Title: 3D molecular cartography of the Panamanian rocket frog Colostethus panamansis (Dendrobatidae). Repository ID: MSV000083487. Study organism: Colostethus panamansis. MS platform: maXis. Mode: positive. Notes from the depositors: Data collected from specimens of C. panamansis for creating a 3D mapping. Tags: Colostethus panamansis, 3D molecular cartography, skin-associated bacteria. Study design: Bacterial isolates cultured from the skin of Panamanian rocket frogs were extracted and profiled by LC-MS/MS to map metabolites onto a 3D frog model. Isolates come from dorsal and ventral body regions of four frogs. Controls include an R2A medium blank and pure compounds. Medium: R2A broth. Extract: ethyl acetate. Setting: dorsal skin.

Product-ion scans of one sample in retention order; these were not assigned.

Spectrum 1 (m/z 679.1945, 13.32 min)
masses = [373.082,551.388,495.320,607.457,663.527,496.321,374.087,664.535,608.458,552.393,439.254,194.045,329.110,677.484,591.348,440.250]
heights = [100,52,47,36,19,15,14,14,13,10,10,7,7,5,5,4]

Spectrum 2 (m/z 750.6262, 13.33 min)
masses = [750.632,194.045,351.099,607.444,445.211,747.446,373.081,329.103,748.600,747.582,659.308,403.209,240.151,611.549,673.613,374.080,401.260,485.404,333.110,747.362,294.217,307.138,747.539,249.108,222.110,389.225,165.100,282.137]
heights = [100,18,14,12,11,9,9,8,8,8,8,7,7,7,7,7,6,6,6,6,6,6,6,6,6,6,6,6]

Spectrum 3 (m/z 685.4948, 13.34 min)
masses = [609.455,497.331,496.317,553.393,552.393,373.089,664.521,665.513,498.315,495.322,329.111,551.383,172.062,608.450,194.045,351.107,554.388,379.253,555.399,666.569,666.527,497.569]
heights = [100,76,64,60,44,44,33,32,31,31,30,29,29,28,27,26,25,25,22,18,18,17]

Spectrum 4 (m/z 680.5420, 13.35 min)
masses = [495.321,551.385,607.458,373.082,663.525,552.396,608.463,496.321,439.247,664.531,553.389,665.529,375.076,383.181,497.326,374.090,440.254,351.095]
heights = [100,95,82,61,51,44,33,30,21,19,11,8,7,7,7,6,6,4]

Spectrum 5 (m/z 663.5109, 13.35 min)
masses = [495.321,551.391,439.253,496.323,552.385,607.456,440.247,608.454,150.074,351.103,497.329,384.188,383.190,439.201,329.122,333.094,609.482,359.116,375.087,333.058,553.387,357.193,563.069,622.125,195.040,198.063]
heights = [100,72,34,32,23,19,14,9,8,7,7,7,7,7,6,6,5,5,5,5,4,4,4,4,4,4]

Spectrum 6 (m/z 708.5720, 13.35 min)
masses = [607.458,551.395,495.323,552.406,664.531,663.524,608.462,496.328,708.577,403.313,609.473,609.448,553.388,665.539,607.397,405.298,307.141,286.044,706.205,439.275,373.104,378.107,175.169,193.177,396.063,439.232,279.270,194.043]
heights = [100,79,66,49,44,44,29,20,15,13,13,11,10,9,9,7,7,7,7,7,7,7,6,6,6,6,6,6]

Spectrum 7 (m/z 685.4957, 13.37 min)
masses = [496.326,497.325,552.392,609.474,553.396,194.041,608.466,665.537,441.254,554.400,495.332,291.218,329.111]
heights = [100,84,74,70,52,47,34,33,32,30,28,27,26]

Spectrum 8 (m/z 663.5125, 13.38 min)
masses = [495.319,551.391,439.253,496.320,607.455,552.392,608.458,383.180,440.254,497.322,194.042,553.391]
heights = [100,58,29,27,25,14,14,12,6,5,5,4]

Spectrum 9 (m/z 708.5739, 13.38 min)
masses = [551.393,607.460,495.319,663.530,552.396,608.466,664.531,496.317,439.258,553.396,329.125,403.316,665.543,373.075,440.242,706.605,609.488,194.035,109.114,399.240,687.545]
heights = [100,85,78,64,38,34,33,26,14,10,8,8,7,5,5,5,5,4,4,4,4]

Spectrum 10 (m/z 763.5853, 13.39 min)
masses = [101.081,102.102,102.138,103.135,199.057,351.091,495.307,209.107,325.172,329.113,454.292,424.205,125.075,206.151,131.047,455.179,167.080,198.055,175.125,585.398,455.220,103.083,211.051,697.507,761.580,373.090,194.040,240.132]
heights = [100,25,23,12,8,7,7,7,7,7,7,6,6,6,6,6,6,6,6,6,6,5,5,5,5,5,5,5]

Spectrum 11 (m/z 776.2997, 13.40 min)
masses = [355.108,299.093,359.067,371.141,223.088,356.110,429.136,285.041,357.109,300.097,372.139,430.136,225.067,167.075,360.073,297.117,281.079,361.066,224.091,301.089,445.170,341.054,373.124,446.170,149.061,303.051,239.123,415.080]
heights = [100,51,48,34,32,26,24,21,18,15,15,13,12,12,12,11,10,10,9,8,8,8,7,7,6,6,5,5]

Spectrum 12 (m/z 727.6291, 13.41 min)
masses = [685.516,686.516,197.102,687.515,351.102]
heights = [100,47,16,14,6]

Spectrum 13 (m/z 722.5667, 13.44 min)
masses = [685.505,551.377,607.447,495.315,552.381,373.081,608.452,663.514,351.104,686.525,496.312,664.519,194.036,553.385,609.453,439.234,203.150,389.073,179.095,150.073,209.138,237.113,285.114,361.290,413.157,413.320,719.576,476.478]
heights = [100,65,48,44,20,20,16,14,11,10,10,9,7,7,7,6,6,5,5,5,5,5,5,5,5,5,5,5]

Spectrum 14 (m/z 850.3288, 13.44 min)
masses = [355.108,371.137,429.135,299.095,359.067,225.065,223.087,356.104,357.110,285.036,445.168,341.055,351.099,360.065,373.124,372.138,297.114,300.095,373.076,301.091,430.134,446.173,267.037,191.155,226.069,239.112,303.045,186.115]
heights = [100,30,26,26,25,23,22,18,15,12,12,10,10,10,10,9,9,8,7,7,7,6,6,6,5,5,5,5]

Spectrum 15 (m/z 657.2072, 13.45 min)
masses = [194.039,351.093,333.079,352.097,353.093,201.043,196.039,263.067,195.043]
heights = [100,94,18,10,9,7,5,5,4]

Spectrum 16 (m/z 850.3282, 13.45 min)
masses = [355.100,299.091,356.105,372.139,371.135,429.127,357.094,359.059,223.082,300.085,360.055,285.032,415.073,373.133,445.160,297.106,430.133,341.044,224.087,303.044,431.136,373.078,301.081,226.062,269.001,167.069,416.078,329.113]
heights = [100,35,33,31,27,27,24,22,22,21,17,16,16,15,15,13,11,11,11,11,11,10,10,9,9,9,9,8]

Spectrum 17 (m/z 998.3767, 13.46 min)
masses = [355.106,371.134,299.088,429.130,359.059,356.103,372.136,431.129,445.161,360.053,223.080,300.096,430.127,357.101,361.061,374.123,389.050,373.103,285.042,225.072,297.105,360.075,503.147,239.118,240.115,341.053,358.106,432.138]
heights = [100,62,49,43,39,29,24,20,18,15,14,14,14,14,12,12,11,10,10,10,9,9,9,8,8,8,8,7]

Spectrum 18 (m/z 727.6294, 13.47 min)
masses = [685.497,686.504,687.501,197.097,198.101,221.129,418.175]
heights = [100,37,19,18,7,6,5]

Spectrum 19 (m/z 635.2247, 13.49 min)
masses = [329.105,198.055,180.041,172.053,330.110,331.106]
heights = [100,26,17,13,12,7]

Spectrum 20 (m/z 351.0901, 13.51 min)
masses = [194.040,201.043,333.088,195.041,274.023,291.060,196.046]
heights = [100,20,10,5,4,4,4]

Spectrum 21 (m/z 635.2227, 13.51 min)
masses = [329.108,198.054,330.112,180.042,172.057,331.107]
heights = [100,22,12,11,7,4]

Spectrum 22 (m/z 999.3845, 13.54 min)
masses = [355.103,299.089,371.136,359.060,429.130,356.101,300.091,372.129,373.126,357.102,285.035,360.066,281.076,389.051,223.084,167.069,503.159,431.128,373.079,351.092,445.162,358.105,361.060,430.126,297.108,343.034,303.043,415.078]
heights = [100,61,55,48,38,34,25,24,22,20,19,18,14,13,13,13,12,12,12,11,11,10,9,9,9,8,8,8]

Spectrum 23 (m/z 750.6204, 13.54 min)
masses = [750.625,197.097,373.070,329.103,685.488,442.201,297.176,413.066,117.063,351.077,495.317,448.181,259.132,273.120,748.692,365.041,431.053,203.145,209.090,128.080,664.518,443.258,747.561,746.155,160.005,238.143,363.089,124.951]
heights = [100,16,14,12,12,10,10,9,8,8,8,8,8,7,7,7,7,7,7,7,7,7,7,7,7,7,7,6]

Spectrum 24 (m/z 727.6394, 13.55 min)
masses = [685.502,686.488,373.076,197.101,329.115,351.078,209.103,687.495,725.616,177.170,725.438,223.078,257.171,175.154,231.126,379.230,375.070,163.165,249.253,95.094,365.218,244.020,373.045,405.077,671.300,194.016,725.579,217.125]
heights = [100,41,31,30,15,13,12,11,11,10,10,10,10,10,9,9,8,8,8,8,8,8,8,8,8,7,7,7]

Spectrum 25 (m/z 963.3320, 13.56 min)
masses = [351.090,194.037,352.095,657.205,353.091]
heights = [100,16,14,5,5]

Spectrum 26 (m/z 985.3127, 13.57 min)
masses = [373.076,679.194,374.084,375.076,680.189,723.170]
heights = [100,26,17,8,7,5]

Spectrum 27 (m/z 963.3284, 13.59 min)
masses = [351.093,194.040,352.099,353.088,373.077,657.203]
heights = [100,19,13,9,6,4]

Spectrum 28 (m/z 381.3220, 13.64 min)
masses = [381.325,336.253,291.195,234.134,225.179,193.151,112.092,279.191,157.157,337.257,224.113,307.189,149.068,126.104,206.129,197.137,182.139,379.301,138.108,178.104,166.089,172.993,151.108,184.987,191.114,168.120,263.205,265.142]
heights = [100,49,35,30,19,12,9,9,9,9,8,8,8,8,7,6,6,6,6,6,5,5,5,5,5,5,5,5]

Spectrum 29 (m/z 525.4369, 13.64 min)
masses = [299.222,300.224,280.181,101.077,194.043,391.152,139.047,371.193,209.081,301.010,271.197,309.360,192.025,351.133,408.127,263.143,221.136,294.163,373.081,124.098,255.155,249.116,439.174,198.174,447.289,467.273,178.106,522.630]
heights = [100,23,11,10,9,8,8,8,7,7,7,7,7,6,6,6,6,6,6,6,6,5,5,5,5,5,5,5]

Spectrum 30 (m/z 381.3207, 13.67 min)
masses = [381.323,336.259,291.198,234.132,279.189,337.255,168.122,180.118,236.145,225.184,263.159,265.178,178.104,194.096,206.122,277.197,261.185,352.278,123.061,292.198,179.103,165.079,121.067,207.108,126.105,379.297,264.218,289.092]
heights = [100,78,73,37,17,16,15,15,14,14,12,11,10,10,9,9,9,9,8,8,8,8,7,7,7,7,7,7]

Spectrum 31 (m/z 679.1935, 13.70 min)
masses = [373.077,495.310,374.079,355.059,551.371,194.039,375.069,607.449,439.241,274.032]
heights = [100,16,11,10,8,7,6,5,5,4]

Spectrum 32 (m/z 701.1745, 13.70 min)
masses = [373.076,194.038,351.086,544.130,374.084,352.098,355.099,545.123,375.052,359.071,333.082,546.102,198.043,286.036,391.190,157.140,266.180,360.047,698.545,683.192,209.021,291.045,300.115,241.058,624.091,151.118,233.202,375.084]
heights = [100,98,62,23,21,17,16,13,12,11,11,11,10,9,9,9,9,9,8,8,8,8,8,8,7,7,7,7]

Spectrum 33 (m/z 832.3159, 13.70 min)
masses = [355.104,351.093,299.090,194.041,356.103,239.112,359.064,221.105,226.064,285.042,357.094,300.082,167.067,281.081,333.068,345.013,295.124,373.106,415.077,503.158,429.140,301.074,489.082,353.092,329.105,225.066,241.096,416.069]
heights = [100,75,49,43,32,28,23,22,20,19,18,17,16,16,15,13,12,11,11,11,10,10,10,10,9,9,9,9]

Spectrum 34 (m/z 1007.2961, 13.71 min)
masses = [701.174,702.180,544.122,351.095,703.184,373.077,546.137,194.039,389.059,704.200,329.103,639.127,357.105,391.182,294.235,723.173,391.047,535.064,1005.374,393.036,209.043,374.091,352.099,356.103,355.097,426.215,446.150,545.129]
heights = [100,39,36,31,21,18,11,10,8,7,6,6,5,5,5,5,5,5,5,5,5,5,5,5,4,4,4,4]

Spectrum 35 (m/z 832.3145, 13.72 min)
masses = [355.101,299.087,239.114,351.087,356.105,359.058,194.040,167.069,357.102,225.064,429.123,281.073,373.082,285.037,295.118,300.086,503.140,221.109,361.053,360.052,401.016,301.097,415.073,341.042,430.122,419.030,241.110,345.004]
heights = [100,62,41,38,30,29,28,27,20,20,14,14,13,13,12,12,10,10,9,9,9,9,9,8,8,8,7,7]

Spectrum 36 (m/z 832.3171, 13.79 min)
masses = [355.101,299.089,239.117,356.105,359.061,167.071,300.088,357.099,225.060,415.076,281.075,416.078,429.126,240.116,221.106,373.116,194.034,285.037,360.055,149.059,301.090,419.033,341.048,503.150,241.115,373.079,345.010,222.102]
heights = [100,55,51,28,22,22,20,18,17,15,13,10,10,9,9,9,8,8,8,8,7,7,6,6,6,6,6,5]

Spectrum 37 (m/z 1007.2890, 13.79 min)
masses = [701.185,544.123,351.093,702.197,373.078,703.187,703.135,545.132,329.107,194.034,375.064,333.081,351.057,546.104,391.045,356.104,117.103,704.189,723.148,389.071,724.131,374.073,641.136,1005.339,352.110,700.293,198.064,563.511]
heights = [100,51,45,32,27,23,16,15,9,8,7,7,7,6,6,6,6,6,6,6,5,5,5,5,5,4,4,4]

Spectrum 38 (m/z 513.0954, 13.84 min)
masses = [373.073,194.041,123.048,355.051,311.078,274.051,375.075,241.083,413.067,116.014,258.041,374.079,351.096,351.201,347.091,457.257,356.051,511.024,511.414,305.037,205.103,410.289,150.150,276.061,333.083,195.042,241.050,338.099]
heights = [100,20,13,13,12,11,10,9,8,8,7,7,7,6,6,6,6,6,6,6,6,6,6,6,5,5,5,5]

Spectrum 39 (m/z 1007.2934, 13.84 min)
masses = [701.173,544.122,351.089,373.078,702.186,703.183,329.107,194.042,545.127,725.147,701.065,333.084,374.084,1004.349,197.091,234.176,702.099,352.106,546.131,724.175]
heights = [100,41,28,28,26,15,14,13,7,5,5,5,5,5,5,5,4,4,4,4]

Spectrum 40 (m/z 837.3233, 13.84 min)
masses = [299.087,355.100,356.101,357.099,239.115,301.086,167.069,359.064,300.086,358.098,285.036,416.077,361.057,360.064,225.064,241.116,417.077,240.117,281.076,149.056,373.081,302.085,415.075,418.069,226.066,295.130,505.148,221.103]
heights = [100,100,95,94,87,56,56,44,43,38,32,31,29,29,29,27,25,23,23,22,21,21,20,19,19,13,13,13]

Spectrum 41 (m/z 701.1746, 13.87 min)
masses = [194.039,373.073,351.091,544.124,701.175,333.076,545.126,352.096,374.076,353.098,698.495,349.076,162.063,546.126,375.075,184.996,355.095,195.041,335.063,350.079,355.065,289.087,375.036,683.125,396.191]
heights = [100,95,82,53,39,22,20,16,10,8,8,6,6,6,6,6,6,5,5,5,5,5,5,4,4]

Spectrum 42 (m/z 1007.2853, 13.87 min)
masses = [701.177,702.177,373.074,544.128,703.179,351.090,545.130,723.164,703.139,194.042,374.082,352.092,413.070,389.045,329.089,333.095,546.116,391.150]
heights = [100,29,29,27,22,19,16,12,11,10,7,7,7,5,4,4,4,4]

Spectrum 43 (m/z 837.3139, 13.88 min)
masses = [355.104,356.101,239.118,357.100,299.088,301.088,300.089,225.062,240.118,358.101,359.064,360.065,417.076,281.077,415.073,361.060,167.071,241.118,168.073,221.103,373.080,285.038,149.056,416.075,430.128,302.085,431.123,303.048]
heights = [100,93,90,86,84,46,44,35,31,31,30,26,24,24,24,23,21,21,20,20,18,17,17,17,16,14,14,14]

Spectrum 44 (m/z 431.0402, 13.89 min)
masses = [373.077,355.061,374.078,314.032,276.066,311.057,194.039,274.038,204.030,174.033,388.213,289.047,387.225,184.995,192.060,311.080,224.040,262.042,244.038,115.102,130.038,137.068,315.032,194.064,130.024,333.083,157.994,189.116]
heights = [100,28,24,19,15,13,12,12,12,11,10,9,9,9,8,8,7,7,7,7,7,7,6,6,6,6,6,6]

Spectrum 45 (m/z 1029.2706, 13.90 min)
masses = [723.160,724.166,373.072,725.170,351.099,701.188,329.106,374.074,725.113,726.139,535.062,598.245,403.195,739.128,511.287,159.030,391.042,500.195,448.096,1026.360,226.981,387.229]
heights = [100,33,27,15,8,8,7,7,7,7,7,5,5,5,5,4,4,4,4,4,4,4]

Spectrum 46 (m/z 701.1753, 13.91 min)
masses = [194.041,373.079,351.092,544.127,333.083,701.182,352.101,374.083,196.046,375.076,545.118,546.131,355.059,201.045,535.069,356.066,546.088,101.110,195.036,683.163,431.033,353.095,244.020,263.066,647.504,513.108,242.967]
heights = [100,92,76,40,29,28,13,10,9,9,8,8,8,8,7,7,7,6,5,5,5,5,5,4,4,4,4]

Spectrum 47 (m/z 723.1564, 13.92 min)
masses = [373.076,723.159,375.078,374.080,351.095,535.068,307.099,184.990,355.057,607.449,101.108,705.154,312.249,274.036,397.061,277.996,329.090,393.275,371.282]
heights = [100,67,9,9,8,7,6,6,6,5,5,5,5,5,5,5,5,5,4]

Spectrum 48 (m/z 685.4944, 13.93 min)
masses = [685.499,373.079,194.035,535.073,311.075,355.045,374.089,355.114,186.005,296.044,336.995,198.064,482.268,122.076,423.297,184.996,358.348,159.008,149.064,181.084,329.098,345.235,569.292,185.153,295.092,333.083,342.054,476.413]
heights = [100,46,17,11,9,9,9,8,8,8,8,8,8,8,7,7,7,7,7,7,7,7,7,7,7,7,7,7]

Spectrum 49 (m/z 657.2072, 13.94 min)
masses = [351.089,194.038,333.079,352.098,201.040,373.078,353.085,184.997]
heights = [100,98,22,12,8,6,5,4]

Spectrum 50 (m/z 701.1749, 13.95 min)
masses = [373.081,351.095,194.039,544.125,701.184,333.081,195.044,374.086,545.130,355.066,353.095,352.101,196.036,699.341,242.962,248.054,375.083,413.074,263.061,355.097,285.031,166.098,309.082,334.071,558.064,201.032,396.108,216.127]
heights = [100,99,98,57,30,30,16,15,11,9,8,8,7,6,6,6,6,6,6,6,5,5,4,4,4,4,4,4]

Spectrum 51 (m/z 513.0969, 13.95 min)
masses = [373.075,355.060,374.076,184.996,274.038,395.059,311.074,258.039,356.069,204.024,194.036,413.070,510.550,329.079,513.104]
heights = [100,20,12,10,8,8,7,7,6,6,5,5,4,4,4]
